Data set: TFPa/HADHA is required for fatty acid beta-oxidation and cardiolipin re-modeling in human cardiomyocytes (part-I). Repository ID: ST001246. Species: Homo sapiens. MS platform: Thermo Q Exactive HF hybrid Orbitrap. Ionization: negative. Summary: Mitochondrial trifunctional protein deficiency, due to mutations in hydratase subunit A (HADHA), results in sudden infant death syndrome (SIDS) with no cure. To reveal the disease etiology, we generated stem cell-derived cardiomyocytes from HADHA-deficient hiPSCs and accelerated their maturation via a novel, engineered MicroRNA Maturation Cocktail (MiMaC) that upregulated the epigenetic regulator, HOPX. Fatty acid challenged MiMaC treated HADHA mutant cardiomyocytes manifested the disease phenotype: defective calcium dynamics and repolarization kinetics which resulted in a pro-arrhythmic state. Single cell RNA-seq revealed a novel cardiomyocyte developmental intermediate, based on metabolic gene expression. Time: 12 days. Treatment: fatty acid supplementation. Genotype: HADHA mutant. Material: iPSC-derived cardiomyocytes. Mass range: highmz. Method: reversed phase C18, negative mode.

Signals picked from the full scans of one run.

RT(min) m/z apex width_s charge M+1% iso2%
5.67 1501.0908 5.6e4 3 - - -
5.67 1591.1054 4.7e4 2 - - -
5.67 1426.0343 3.6e4 4 - - -
5.67 1606.0795 2.3e4 2 1 101 -
5.67 1443.0567 1.9e4 3 - - -
5.68 1601.0646 4.2e4 4 1 44 -
5.68 1425.0345 3.8e4 4 - - -
5.69 1501.8685 1.1e5 3 1 86 -
5.69 1502.3219 9.6e4 4 - - -
5.69 1279.0680 9.5e4 3 - - -
5.69 1390.1034 7.0e4 3 1 91 33
5.69 1500.0719 6.1e4 3 - - -
5.69 1250.8673 5.5e4 4 - - -
5.69 1274.8843 5.4e4 4 1 86 -
5.69 1513.1725 4.5e4 2 - - -
5.69 1365.9502 4.3e4 4 1 50 -
5.69 1502.3874 3.5e4 3 - - -
5.69 1388.9652 2.4e4 2 - - -
5.69 1336.8548 1.9e4 2 - - -
5.69 1332.8556 1.8e4 1 - - -
5.69 1428.0547 1.8e4 2 - - -
5.70 1261.0563 9.6e4 3 - - -
5.70 1279.8249 7.5e4 4 1 67 -
5.70 1304.0672 3.9e4 3 - - -
5.70 1464.1304 3.3e4 3 - - -
5.70 1322.9026 2.7e4 4 1 67 -
5.70 1600.1758 2.5e4 1 - - -
5.70 1435.9815 2.0e4 2 1 45 -
5.70 1280.0706 8.1e4 4 1 46 85
5.70 1475.0520 3.8e4 4 - - -
5.70 1311.0697 3.3e4 3 1 113 -
5.70 1284.0697 2.4e4 3 - - -
5.70 1352.8649 1.8e4 3 - - -
5.70 1249.8634 5.9e4 4 - - -
5.70 1567.1596 2.5e4 3 - - -
5.70 1262.8264 2.2e4 4 - - -
5.71 1303.0665 4.2e4 3 - - -
5.71 1302.0770 2.2e4 3 - - -
5.71 1400.0890 3.3e4 4 - - -
5.71 1262.0616 9.1e4 3 1 45 101
5.71 1363.9474 6.4e4 4 1 105 -
5.71 1283.0717 5.7e4 3 - - -
5.71 1561.1335 4.1e4 4 - - -
5.71 1305.0765 3.8e4 3 1 111 64
5.71 1321.8952 3.3e4 3 - - -
5.71 1320.0848 3.2e4 4 1 101 49
5.71 1276.8884 3.1e4 3 - - -
5.71 1251.8664 2.8e4 5 - - -
5.71 1427.0431 2.3e4 4 - - -
5.71 1499.0633 1.8e4 2 - - -
5.71 1579.9735 1.7e4 1 - - -
5.72 1553.1129 1.4e5 4 - - -
5.72 1533.1140 1.0e5 3 - - -
5.72 1644.1499 8.9e4 3 1 98 54
5.72 1462.1244 7.4e4 3 - - -
5.72 1513.1607 5.3e4 1 1 40 -
5.72 1444.1166 5.0e4 3 1 84 -
5.72 1664.2177 5.0e4 3 - - -
5.72 1640.2086 3.7e4 7 - - -
5.72 1450.0558 3.7e4 3 1 106 -
5.72 1601.1816 3.2e4 2 - - -
5.72 1481.1661 3.0e4 2 - - -
5.72 1577.2016 2.8e4 2 - - -
5.72 1654.2011 2.7e4 4 - - -
5.72 1631.1488 2.5e4 3 - - -
5.72 1483.0914 1.9e4 2 - - -
5.73 1598.1924 4.2e4 3 1 98 62
5.74 1682.2348 1.2e5 3 1 93 64
5.74 1489.1422 8.8e4 5 1 45 -
5.74 1668.2199 5.9e4 4 1 92 -
5.74 1665.2167 3.9e4 4 1 70 -
5.74 1341.0907 3.2e4 3 - - -
5.74 1641.2249 3.0e4 4 - - -
5.74 1650.1798 2.1e4 2 1 89 -
5.74 1653.1938 2.0e4 3 - - -
5.74 1583.1698 1.8e4 2 - - -
5.75 1658.1943 1.8e4 3 1 63 -
5.75 1488.1377 9.7e4 5 - - -
5.75 1670.1698 7.0e4 3 1 106 69
5.75 1596.1448 6.8e4 8 1 74 -
5.75 1685.2246 4.5e4 2 1 62 -
5.75 1585.1572 3.0e4 3 - - -
5.75 1601.1537 2.5e4 3 - - -
5.75 1630.1916 2.3e4 1 - - -
5.75 1698.2224 2.1e4 2 1 86 -
5.75 1342.0928 1.8e4 2 - - -
5.75 1423.1043 5.9e4 4 1 96 44
5.75 1340.0874 3.7e4 2 - - -
5.75 1389.9647 3.3e4 3 1 98 62
5.75 1652.1904 2.6e4 3 - - -
5.75 1657.1591 2.4e4 3 - - -
5.75 1506.1764 2.1e4 1 1 119 67
5.76 1575.2163 2.8e4 3 - - -
5.76 1386.1296 2.4e4 2 1 112 -
5.76 1360.1130 2.6e4 3 1 88 -
5.77 1537.1969 1.2e5 3 - - -
5.77 1633.2187 2.0e4 2 - - -
5.77 1694.2377 2.0e4 4 1 81 -
5.77 1604.1579 1.3e5 4 1 99 80
5.77 1515.1587 1.2e5 4 1 50 15
5.77 1487.1267 5.7e4 3 - - -
5.77 1535.1436 4.5e4 4 - - -
5.77 1566.0972 4.0e4 4 - - -
5.77 1708.2467 3.3e4 5 - - -
5.78 1536.1916 1.1e5 3 - - -
5.78 1598.1519 3.4e4 3 - - -
5.78 1608.1758 3.2e4 4 1 46 -
5.78 1584.1604 3.0e4 4 - - -
5.79 1696.1877 3.0e4 3 1 90 -
5.79 1709.2508 2.9e4 4 1 96 87
5.79 1350.0303 2.1e4 3 1 79 -
5.79 1418.0617 2.0e4 4 - - -
5.79 1453.5333 2.0e4 1 1 58 -
5.79 1642.2375 1.1e5 3 1 91 54
5.79 1292.8567 1.0e5 4 - - -
5.79 1628.2246 6.4e4 3 1 88 -
5.79 1622.1575 5.1e4 5 - - -
5.79 1371.8514 3.0e4 3 - - -
5.79 1593.1986 2.5e4 3 - - -
5.79 1674.1688 2.2e4 4 - - -
5.79 1736.2616 2.1e4 2 1 54 -
5.79 1648.1540 2.0e4 3 - - -
5.79 1356.1320 1.9e4 2 - - -
5.79 1370.0985 1.8e4 2 - - -
5.80 1592.0963 3.7e4 2 1 135 -
5.80 1280.8304 3.8e4 3 - - -
5.80 1372.8514 2.7e4 2 - - -
5.80 1293.8600 2.4e4 3 - - -
5.80 1683.1453 2.1e4 2 - - -
5.80 1649.1461 1.9e4 3 - - -
5.80 1357.1400 1.9e4 1 - - -
5.80 1508.1324 5.0e4 3 1 59 -
5.80 1637.6323 2.3e4 1 2 99 -
5.80 1939.3411 2.0e4 1 1 124 73
5.80 1640.1092 1.9e4 3 2 127 -
5.80 1652.6093 1.9e4 1 2 172 -
5.80 1816.2819 1.8e4 0 - - -
5.80 1306.0910 1.4e5 5 1 29 -
5.80 1513.1422 1.3e5 4 - - -
5.80 1569.1092 7.6e4 4 - - -
5.80 1500.0726 7.6e4 2 - - -
5.80 1294.0671 6.6e4 3 1 75 37
5.80 1620.1524 6.2e4 3 1 89 -
5.80 1264.3326 5.6e4 3 - - -
5.80 1734.2616 3.3e4 2 1 90 -
5.80 1637.1330 3.1e4 3 - - -
5.80 1623.1519 2.6e4 1 - - -
5.80 1398.0280 2.2e4 1 1 107 67
5.80 1720.2490 1.9e4 3 - - -
5.80 1662.1257 1.8e4 2 - - -
5.80 1371.1006 1.8e4 3 - - -
5.81 1468.0750 1.3e5 2 1 89 -
5.81 1331.8187 7.4e4 3 1 72 36
5.81 1536.1034 4.2e4 3 1 96 -
5.81 1626.0785 2.7e4 3 2 106 -
5.81 1583.1010 2.5e4 1 - - -
5.81 1656.1936 2.4e4 4 1 63 -
5.81 1285.8138 2.3e4 2 - - -
5.81 1264.6100 2.2e4 2 - - -
5.81 1713.1889 2.2e4 1 - - -
5.81 1756.2482 2.1e4 3 - - -
5.81 1781.2573 1.9e4 3 - - -
5.81 1744.7559 1.8e4 3 - - -
5.82 1477.0740 9.4e4 6 - - -
5.82 1332.0937 6.3e4 5 - - -
5.82 1661.6169 3.1e4 2 - - -
5.82 1466.0565 2.5e4 2 1 109 -
5.82 1560.1016 2.4e4 2 - - -
5.82 1612.1392 2.1e4 3 1 127 -
5.82 1444.0747 1.2e5 2 1 83 -
5.82 1607.1769 8.1e4 6 - - -
5.82 1987.3455 7.7e4 2 1 118 55
5.82 1568.1041 7.4e4 9 - - -
5.82 1491.0759 6.2e4 2 1 143 -
5.82 1574.1493 6.2e4 4 1 33 -
5.82 1628.9653 6.1e4 3 1 95 35
5.82 1279.8256 5.2e4 4 - - -
5.82 1584.0975 4.5e4 3 1 87 -
5.82 1460.1051 4.4e4 2 1 59 -
5.82 1265.3328 4.0e4 2 - - -
5.82 1608.0946 3.5e4 2 1 99 -
5.82 1614.5956 3.3e4 1 1 127 51
5.82 1756.7512 2.0e4 2 - - -
5.83 1406.0777 5.7e4 3 - - -
5.83 1283.0704 1.8e4 4 - - -
5.84 1755.2409 1.9e4 3 - - -
5.84 1252.8803 2.1e4 4 - - -
5.84 1734.2334 2.1e4 1 - - -
5.85 1566.0789 9.5e4 2 1 117 -
5.85 1427.0649 9.2e4 9 - - -
5.85 1348.0719 5.5e4 3 1 48 -
5.85 1333.0863 4.5e4 4 1 53 -
5.85 1432.0788 3.6e4 3 1 75 54
5.85 1266.0686 3.3e4 4 1 88 25
5.85 1308.0835 3.1e4 3 1 69 -
5.85 1282.0665 2.7e4 4 - - -
5.85 1441.0872 2.3e4 2 - - -
5.85 1543.0917 1.1e5 5 - - -
5.85 1279.0762 1.0e5 3 - - -
5.85 1576.2105 5.4e4 3 1 120 51
